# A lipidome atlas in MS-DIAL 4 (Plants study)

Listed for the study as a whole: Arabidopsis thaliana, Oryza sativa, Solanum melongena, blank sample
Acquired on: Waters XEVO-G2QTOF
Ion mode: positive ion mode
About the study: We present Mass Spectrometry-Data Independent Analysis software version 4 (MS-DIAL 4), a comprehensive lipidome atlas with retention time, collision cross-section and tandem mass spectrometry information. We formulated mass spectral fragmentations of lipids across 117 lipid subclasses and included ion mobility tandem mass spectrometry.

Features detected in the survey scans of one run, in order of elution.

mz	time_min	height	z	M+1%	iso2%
147.9316	7.12	1.2e3	-	-	-
718.6433	7.12	9.6e2	-	-	-
601.5524	7.12	5.6e2	-	-	-
756.5685	7.12	5.3e2	-	-	-
594.4770	7.15	1.7e3	-	-	-
942.7920	7.15	9.0e2	-	-	-
939.7618	7.15	8.0e2	-	-	-
251.1883	7.15	8.0e2	-	-	-
712.6641	7.15	7.9e2	-	-	-
633.5864	7.15	7.8e2	-	-	-
905.7300	7.15	7.7e2	-	-	-
1031.8080	7.15	5.6e2	-	-	-
806.7445	7.15	5.4e2	-	-	-
690.6205	7.15	5.4e2	-	-	-
639.5855	7.18	2.3e3	-	-	-
940.7830	7.18	1.6e3	-	-	-
1018.8398	7.18	9.7e2	-	-	-
888.7598	7.18	8.8e2	-	-	-
808.6817	7.18	6.5e2	-	-	-
782.5700	7.18	2.9e2	-	-	-
938.7849	7.20	1.3e3	-	-	-
894.5492	7.20	1.0e3	-	-	-
714.5056	7.20	9.2e2	-	-	-
656.6006	7.20	5.1e2	-	-	-
808.5551	7.20	4.9e2	-	-	-
688.4837	7.20	4.6e2	-	-	-
772.5908	7.20	3.2e2	-	-	-
111.0907	7.23	6.2e2	-	-	-
829.6681	7.23	5.3e2	-	-	-
784.5738	7.23	4.2e2	-	-	-
139.1237	7.23	3.4e2	-	-	-
1016.8413	7.26	2.4e3	1	46	-
627.5917	7.26	8.4e2	-	-	-
171.1476	7.26	7.2e2	-	-	-
944.8269	7.26	7.1e2	-	-	-
756.5471	7.26	6.8e2	-	-	-
195.1245	7.26	6.1e2	-	-	-
712.4958	7.26	5.2e2	-	-	-
397.3830	7.26	4.8e2	-	-	-
828.7092	7.26	4.0e2	-	-	-
